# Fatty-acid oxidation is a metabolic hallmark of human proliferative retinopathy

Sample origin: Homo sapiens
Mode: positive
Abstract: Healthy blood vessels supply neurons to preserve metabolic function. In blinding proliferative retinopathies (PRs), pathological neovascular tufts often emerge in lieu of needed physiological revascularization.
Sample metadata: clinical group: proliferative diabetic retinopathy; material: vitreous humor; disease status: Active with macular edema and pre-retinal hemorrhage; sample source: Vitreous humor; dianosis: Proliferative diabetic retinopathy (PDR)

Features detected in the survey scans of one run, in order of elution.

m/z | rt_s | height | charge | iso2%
387.180 | 165 | 7.2e4 | - | -
147.065 | 166 | 6.4e4 | - | -
97.076 | 166 | 6.3e4 | - | -
198.076 | 166 | 5.8e4 | - | -
142.025 | 167 | 2.9e5 | - | -
213.160 | 167 | 9.9e4 | - | -
258.170 | 167 | 5.9e4 | - | -
125.071 | 169 | 6.3e4 | - | -
193.143 | 170 | 2.9e5 | 1 | -
156.102 | 170 | 1.6e5 | - | -
179.128 | 171 | 9.0e4 | - | -
215.125 | 171 | 8.9e4 | - | -
266.102 | 173 | 5.9e4 | - | -
161.044 | 173 | 2.3e5 | - | -
189.039 | 173 | 8.0e4 | - | -
157.084 | 173 | 6.9e4 | - | -
102.091 | 174 | 6.4e5 | 1 | -
143.034 | 174 | 3.9e5 | 1 | -
224.076 | 174 | 1.3e5 | - | -
117.091 | 174 | 2.4e5 | - | -
207.050 | 174 | 1.8e5 | - | -
101.023 | 174 | 6.3e4 | - | -
149.027 | 177 | 7.4e4 | - | -
85.076 | 177 | 4.5e5 | - | -
214.084 | 178 | 1.0e5 | - | -
127.050 | 178 | 5.0e5 | - | -
199.063 | 178 | 1.4e5 | - | -
353.214 | 178 | 8.7e4 | - | -
437.374 | 179 | 5.4e5 | 1 | -
154.086 | 179 | 1.3e5 | - | -
172.097 | 179 | 9.0e4 | - | -
142.086 | 179 | 7.3e4 | - | -
181.053 | 180 | 3.0e5 | - | -
301.004 | 181 | 2.0e5 | - | -
174.051 | 181 | 1.3e5 | - | -
146.117 | 181 | 6.6e4 | - | -
153.002 | 181 | 6.4e4 | - | -
234.097 | 182 | 7.0e4 | - | -
372.129 | 182 | 2.9e5 | - | -
197.128 | 183 | 6.3e4 | - | -
